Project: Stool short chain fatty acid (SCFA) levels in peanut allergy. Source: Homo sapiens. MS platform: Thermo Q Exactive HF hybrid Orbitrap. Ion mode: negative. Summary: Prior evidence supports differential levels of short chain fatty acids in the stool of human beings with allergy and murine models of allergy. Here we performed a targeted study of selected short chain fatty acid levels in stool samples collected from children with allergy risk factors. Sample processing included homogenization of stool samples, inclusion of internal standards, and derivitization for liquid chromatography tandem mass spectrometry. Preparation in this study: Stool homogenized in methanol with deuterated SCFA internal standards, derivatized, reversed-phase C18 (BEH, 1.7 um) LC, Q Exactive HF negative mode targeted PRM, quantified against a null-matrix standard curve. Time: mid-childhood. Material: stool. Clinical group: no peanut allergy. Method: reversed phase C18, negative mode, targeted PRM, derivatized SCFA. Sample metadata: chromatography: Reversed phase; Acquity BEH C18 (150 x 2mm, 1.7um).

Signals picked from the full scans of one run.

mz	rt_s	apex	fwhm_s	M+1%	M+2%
178.9775	241	2.1e6	2	-	-
225.1074	241	7.8e5	3	11	-
197.0757	241	4.0e5	4	9	-
213.1042	241	3.4e5	3	10	-
233.1550	241	3.1e5	3	18	-
245.1609	241	2.5e5	4	10	-
222.0885	241	2.5e5	3	16	-
194.0568	241	2.3e5	4	8	-
236.1043	241	1.6e5	4	13	-
208.0727	241	1.3e5	3	10	-
180.0411	241	7.9e4	4	-	-
188.9491	241	3.4e4	2	-	-
239.1232	241	1.7e5	4	-	-
244.1546	241	3.7e4	3	-	-
173.9257	244	4.4e5	3	-	-
184.9156	244	3.3e5	4	-	-
307.8566	244	3.2e5	4	-	-
261.8514	244	2.3e5	4	-	-
290.8543	244	1.4e5	3	16	-
375.8441	244	1.4e5	5	-	-
216.8537	244	1.2e5	2	-	-
246.8867	244	1.1e5	4	-	-
338.8596	244	1.1e5	4	-	-
163.8968	244	1.1e5	4	-	-
252.9038	244	1.0e5	5	-	-
257.8570	244	1.0e5	4	-	-
329.8390	244	1.0e5	4	16	-
218.8538	244	6.7e4	3	-	-
358.8420	244	6.7e4	3	-	-
406.8474	244	5.4e4	4	-	-
174.9259	244	5.2e4	3	-	-
305.8613	244	4.6e4	4	-	-
264.8597	244	4.3e4	3	-	-
314.8746	244	4.1e4	4	-	-
185.9157	244	4.0e4	4	-	-
340.8550	244	4.0e4	4	-	-
219.9500	244	4.0e4	3	-	-
256.8468	244	3.7e4	3	-	-
332.8474	244	3.5e4	4	-	-
262.8516	244	3.0e4	3	-	-
193.9264	244	2.8e4	7	-	-
207.9310	244	2.3e6	29	3	2
352.8543	244	2.8e5	29	5	-
197.9021	244	1.9e5	17	-	-
205.9357	244	1.5e5	28	-	-
232.9320	244	1.1e5	8	15	-
311.8525	244	6.6e4	6	-	-
355.8626	244	6.6e4	6	-	-
189.9208	244	6.3e4	4	-	-
323.8731	244	5.2e4	5	-	-
199.8994	244	5.2e4	15	-	-
340.8602	244	4.8e4	5	-	-
257.9194	244	4.7e4	12	-	-
174.8867	244	3.8e4	5	-	-
165.8938	244	3.6e4	3	-	-
197.9228	244	3.6e4	9	-	-
224.9214	244	3.5e4	28	-	-
186.9336	244	3.0e4	6	-	-
325.8446	244	2.9e4	3	-	-
379.8214	244	2.8e4	4	-	-
268.8689	244	2.8e4	5	-	-
192.9285	244	1.1e6	10	3	38
231.9319	244	9.4e5	9	-	-
203.9366	244	2.7e5	7	-	-
309.8570	244	1.7e5	6	-	-
330.8998	244	8.4e4	16	-	-
187.9415	244	8.1e4	9	-	-
324.8593	244	7.5e4	9	-	-
348.8597	244	7.4e4	10	-	-
208.9315	244	5.6e4	24	-	-
229.9374	244	4.8e4	9	-	-
356.8313	244	4.7e4	23	-	-
445.8322	244	4.5e4	11	-	-
209.9189	244	4.4e4	11	-	-
350.8589	244	3.9e4	11	-	-
311.8340	244	3.6e4	4	-	-
264.9098	244	3.3e4	11	-	-
474.8349	244	3.1e4	5	-	-
379.8400	244	3.1e4	7	-	-
179.9358	245	1.6e5	20	-	-
189.9312	245	1.5e5	10	-	-
322.8873	245	1.1e5	14	-	-
377.8445	245	9.2e4	7	-	-
196.9216	245	6.4e4	9	-	-
339.9125	245	5.8e4	7	-	-
443.8317	245	5.3e4	5	-	-
334.8811	245	4.2e4	7	-	-
342.8557	245	4.1e4	5	-	-
204.9368	245	3.5e4	5	-	-
357.8581	245	3.1e4	6	-	-
320.8915	245	2.8e4	5	-	-
260.9167	245	4.9e5	15	5	39
225.8974	245	3.0e5	45	4	34
299.9196	245	2.6e5	10	-	-
328.9043	245	2.0e5	18	-	-
236.9266	245	6.2e4	81	-	-
271.9215	245	5.5e4	62	-	-
320.8649	245	5.1e4	9	-	-
324.8828	245	4.3e4	16	-	-
325.9017	245	4.2e4	28	-	-
424.8190	245	4.2e4	22	-	-
458.8627	245	3.0e4	13	-	-
300.9192	245	2.8e4	9	-	-
215.8684	245	2.5e5	22	-	-
420.8421	245	1.2e5	31	-	-
390.8752	245	5.6e4	14	-	-
271.9249	245	3.6e4	8	-	-
333.8949	245	3.4e4	10	-	-
217.8655	246	1.6e5	21	-	-
247.9240	246	8.4e4	20	-	-
416.8476	246	6.8e4	9	16	26
187.8732	246	5.8e4	13	-	-
182.8996	246	4.8e4	15	-	-
250.8878	246	4.5e4	16	-	-
181.9315	246	4.1e4	23	-	-
239.9032	246	1.4e5	57	-	-
359.8718	246	5.7e4	58	-	-
297.9013	246	4.5e4	58	-	-
189.8705	246	4.0e4	9	-	-
367.9071	246	4.0e4	10	-	-
366.8704	246	3.9e4	10	-	-
337.8897	246	3.2e4	29	-	-
265.8514	246	3.1e4	24	-	-
219.8626	246	3.0e4	15	-	-
265.9110	246	2.7e4	13	-	-
398.8874	246	2.7e4	17	-	-
209.9267	246	1.6e5	99	-	-
235.9443	246	6.7e4	66	-	-
285.9090	247	3.9e5	83	-	-
281.9505	247	3.2e5	90	-	-
275.9190	247	2.8e5	50	-	-
241.8827	247	7.2e4	43	-	-
275.8801	247	6.1e4	56	-	-
291.8842	247	5.4e4	31	-	-
396.8918	247	6.4e4	23	-	-
259.9097	247	2.8e4	30	-	-
301.9187	247	3.9e4	55	-	-
215.0098	248	1.0e5	1	-	-
205.8395	248	1.0e5	37	-	-
207.8366	248	1.0e5	37	-	-
257.9140	248	9.3e4	48	-	-
343.9066	248	8.6e4	28	-	-
252.9166	248	5.9e4	74	-	-
375.8786	248	4.0e4	61	-	-
265.8903	248	3.7e4	47	-	-
283.9138	248	3.1e4	54	-	-
303.9141	248	5.4e5	97	-	-
371.9016	248	2.9e5	99	-	-
232.0035	248	1.9e5	5	-	-
365.8840	248	1.2e5	90	-	-
253.9554	248	6.2e4	51	-	-
488.8296	248	4.8e4	29	-	-
309.8706	248	3.4e4	39	-	-
209.8336	248	3.3e4	27	-	-
237.9304	249	5.2e4	87	-	-
439.8893	250	6.9e4	99	-	-
335.8916	250	5.4e4	60	-	-
443.8663	250	3.8e4	61	-	-
215.0098	251	1.1e5	1	-	-
421.8844	251	7.2e4	73	-	-
292.9094	251	2.9e4	36	-	-
433.8717	251	5.2e4	98	-	-
307.8911	251	3.4e4	39	-	-
345.9023	251	3.2e4	90	-	-
331.9330	251	6.3e4	94	-	-
427.8592	251	4.4e4	31	-	-
353.8966	252	1.5e5	98	-	-
226.9180	252	4.6e4	131	-	-
186.9291	255	5.1e4	97	-	-
215.0098	256	9.9e4	1	-	-
349.9381	256	7.7e4	91	-	-
171.0269	256	3.7e4	101	-	-
233.9469	259	5.3e4	44	-	-
172.9408	259	3.3e4	96	-	-
197.9629	259	7.5e4	98	-	-
361.8729	260	3.6e4	59	-	-
254.9173	260	4.1e4	120	-	-
154.9180	260	2.8e4	64	-	-
215.0098	261	7.1e4	2	-	-
293.8853	261	2.7e4	76	-	-
182.9214	263	2.9e4	5	-	-
157.0111	265	1.7e5	93	-	-
154.9954	265	3.7e4	70	-	-
215.0098	267	1.2e5	1	-	-
182.9212	268	3.4e4	23	-	-
215.0098	270	7.7e4	3	-	-
224.9993	272	4.3e4	89	-	-
205.9357	272	7.4e4	65	-	-
215.0097	272	6.9e4	1	12	-
218.9823	272	5.0e4	100	-	-
170.9437	279	9.6e4	101	-	-
226.9974	279	6.4e4	10	-	-
238.9318	279	8.9e4	33	-	-
234.9120	279	3.7e4	97	-	-
180.9231	280	8.7e4	34	-	-
215.0097	280	6.2e4	2	-	-
197.9021	281	7.0e4	65	-	-
182.9211	282	3.6e4	17	-	-
210.0518	284	1.1e5	4	12	-
229.9878	286	2.8e4	4	-	-
180.9231	289	8.4e4	28	-	-
226.9974	290	5.6e4	16	-	-
215.0098	294	4.6e4	2	-	-
337.1161	295	4.0e5	4	15	-
405.1035	296	3.3e4	4	23	-
182.9211	297	3.3e4	9	-	-
302.8996	300	2.8e4	98	-	-
226.9974	301	5.5e4	7	-	-
182.9211	302	2.7e4	8	-	-
215.0097	303	5.2e4	2	-	-
178.8149	306	3.4e4	91	-	-
215.0097	309	3.4e4	6	-	-
207.0661	309	5.1e4	3	17	-
399.0542	310	4.4e4	3	-	-
299.0557	310	3.0e4	3	-	-
263.0790	311	1.4e6	4	12	1
331.0666	311	1.6e5	3	16	-
408.0019	311	2.9e4	3	-	-
326.0748	311	7.6e4	4	13	-
226.9974	314	5.9e4	58	-	-
180.9231	315	7.4e4	15	-	-
215.0097	316	3.8e4	5	-	-
294.1102	318	1.2e5	3	15	-
182.9212	321	2.9e4	14	-	-
215.0097	324	4.0e4	3	-	-
223.0473	325	2.9e4	3	-	-
224.0677	328	3.5e5	4	10	-
287.0638	329	2.8e4	3	-	-
277.9403	331	3.1e4	9	-	-
180.0410	331	2.1e6	9	8	1
216.0181	331	6.4e4	8	10	31
173.0814	331	2.8e4	6	-	-
276.9325	332	4.4e4	9	11	71
215.0097	332	2.8e4	2	-	-
243.0373	332	1.1e5	9	8	-
248.0292	332	4.9e4	9	-	-
176.9598	334	4.3e4	98	-	-
252.0629	335	6.8e4	4	14	-
180.9231	338	6.2e4	14	-	-
191.9459	339	9.8e4	97	-	-
194.9241	339	4.8e4	13	-	-
215.0097	339	4.5e4	1	-	-
197.1247	339	7.3e4	2	-	-
197.0246	341	4.7e4	2	-	-
197.1250	341	2.1e5	1	-	-
197.0275	341	1.4e5	2	-	-
293.9672	342	9.3e4	11	-	-
164.9266	342	1.9e5	242	-	-
331.9702	342	5.2e4	7	-	-
197.0253	342	3.1e5	3	-	-
248.9002	342	3.9e4	121	-	-
199.0760	343	4.9e4	6	-	-
215.0096	343	4.0e4	3	-	-
321.9414	343	3.7e4	6	-	-
197.1241	343	4.7e5	3	8	-
234.0497	343	4.1e4	6	-	-
200.0829	343	3.9e4	6	-	-
277.0025	343	3.0e4	8	-	-
410.9899	343	3.9e4	6	-	-
345.1019	343	3.2e4	3	-	-
233.0527	344	3.3e6	6	9	32
260.0719	344	8.0e5	7	10	-
311.0694	344	2.8e5	7	12	-
287.1081	344	7.7e4	6	18	-
296.9725	344	3.9e4	7	-	-
153.0631	344	3.0e4	7	-	-
265.0638	344	2.7e5	6	10	-
395.1598	344	2.3e5	5	22	-
341.9988	344	2.1e5	6	-	-
431.1366	344	1.0e5	6	17	35
178.0252	344	9.2e4	6	-	-
299.0015	344	5.4e4	6	-	-
297.0011	344	3.2e4	5	-	-
157.0111	344	1.4e5	10	-	-
262.0449	344	8.9e4	5	-	-
152.0458	344	8.5e4	5	-	-
243.0816	345	4.8e5	6	14	-
338.9799	345	8.0e4	6	-	-
154.0694	345	7.0e4	6	-	-
178.9485	345	7.0e4	46	-	-
477.9742	345	5.6e4	4	-	-
295.0438	345	5.1e4	5	-	-
285.0925	345	4.5e4	6	-	-
279.0005	345	3.2e4	8	-	-
197.0754	345	5.6e7	6	8	1
409.9866	345	2.7e5	6	-	-
406.9677	345	9.7e4	5	-	-
153.0520	345	9.4e4	4	-	-
295.9648	345	7.3e4	9	-	-
232.0464	345	3.8e4	4	-	-
174.9141	345	2.9e4	9	-	-
448.0717	345	2.8e4	5	-	-
194.0570	345	2.2e7	6	8	-
230.0338	345	1.2e6	6	10	31
198.0728	345	5.7e5	6	-	-
196.0695	345	5.6e5	6	-	-
190.9281	345	3.4e5	71	-	-
257.0531	345	2.7e5	7	10	-
392.1412	345	1.5e5	5	22	-
151.0505	345	5.9e4	5	-	-
431.1273	345	3.3e4	6	-	-
284.0892	345	3.0e4	5	-	-
195.0541	345	2.0e5	6	11	-
294.9747	345	5.3e4	7	-	-
240.0627	346	1.5e5	5	14	-
153.0520	346	8.4e4	2	-	-
196.0611	346	1.2e5	5	-	-
428.1177	346	6.4e4	6	-	-
181.9760	347	6.0e4	40	-	-
308.0505	347	1.0e5	6	-	-
205.9357	347	5.7e4	67	-	-
194.1060	348	9.9e4	5	-	-
232.9149	348	9.7e4	238	-	-
174.9965	348	2.8e4	2	-	-
290.9484	349	4.9e4	6	-	-
333.9387	349	3.2e4	202	-	-
292.9461	349	2.8e4	4	-	-
197.1260	349	6.4e4	2	-	-
401.1716	350	2.9e4	3	-	-
192.9285	350	1.1e5	71	-	-
164.9469	351	1.1e5	115	-	-
305.0646	351	3.5e4	6	-	-
215.0097	352	4.7e4	1	-	-
226.9660	352	4.3e4	166	-	-
191.9459	353	9.8e4	139	-	-
215.0097	356	3.2e4	1	-	-
291.0740	358	5.3e4	3	15	-
337.0796	358	3.8e4	3	15	-
354.0698	358	3.7e4	3	14	-
180.9231	360	5.8e4	27	-	-
215.0098	360	4.2e4	3	-	-
226.9974	364	5.0e4	8	-	-
233.9538	366	2.5e5	4	7	9
194.9240	366	4.6e4	6	-	-
353.1473	368	3.3e4	3	19	-
154.0138	368	3.9e4	4	-	-
296.0893	368	2.8e4	4	-	-
321.1144	371	7.7e4	2	15	-
419.0133	371	6.0e4	3	11	78
238.0834	373	3.2e4	3	12	-
257.0683	374	4.6e4	3	14	-
215.0097	377	3.7e4	3	-	-
323.1002	378	3.6e4	3	15	-
180.9231	382	5.0e4	11	-	-
264.0630	389	4.5e4	3	15	-
215.0097	390	3.4e4	3	-	-
180.9231	391	4.9e4	23	-	-
226.9974	391	5.2e4	21	-	-
226.9974	393	5.6e4	9	-	-
212.0199	397	2.9e4	45	-	-
215.8684	398	2.9e4	62	-	-
187.0972	398	1.3e5	24	-	-
215.0098	398	4.4e4	2	-	-
209.0793	399	2.7e4	18	-	-
197.0757	401	6.6e4	7	-	-
226.9974	401	4.5e4	2	-	-
449.2277	402	8.1e4	3	19	-
432.2373	402	7.3e4	3	24	-
385.2240	402	3.9e4	4	-	-
422.2089	402	3.7e4	3	20	28
386.2322	403	5.6e4	3	23	-
292.1309	406	4.0e4	3	15	-
205.9357	406	4.4e4	8	-	-
252.0629	410	1.7e5	4	11	-
206.0571	411	1.1e5	3	9	-
380.0566	412	2.1e5	4	15	-
174.9965	412	2.7e4	13	-	-
226.9974	412	5.7e4	20	-	-
325.1180	412	3.2e4	3	-	-
213.0476	413	4.6e5	3	-	-
295.0286	413	3.9e4	6	-	-
358.0273	414	2.4e5	4	-	-
347.9984	414	6.9e4	5	-	-
337.9696	414	2.9e4	5	-	-
249.0810	414	5.0e6	4	10	32
276.1001	414	1.0e6	5	13	-
427.2163	414	4.4e5	4	20	-
463.1934	414	1.8e5	4	25	34
250.0784	414	6.8e4	5	-	-
311.0032	414	6.0e4	5	-	-
181.9760	414	5.3e4	74	-	-
293.0308	414	5.1e4	5	-	-
313.0011	414	4.2e4	5	-	-
301.1207	414	4.0e4	4	-	-
480.1279	414	3.4e4	4	-	-
213.1038	414	8.0e7	4	10	1
212.0979	414	2.2e6	4	-	-
214.1012	414	8.7e5	4	7	-
259.1099	414	6.4e5	4	14	-
281.0920	414	3.7e5	4	8	-
426.0150	414	3.5e5	4	11	-
327.0976	414	3.0e5	6	12	-
309.9953	414	1.2e5	7	14	66
303.1364	414	1.1e5	4	-	-
315.0299	414	8.8e4	4	-	-
170.0978	414	5.7e4	4	-	-
482.1283	414	3.1e4	4	-	-
313.0295	414	3.0e4	5	-	-
204.9566	415	3.5e4	3	-	-
211.0917	415	2.8e4	4	-	-
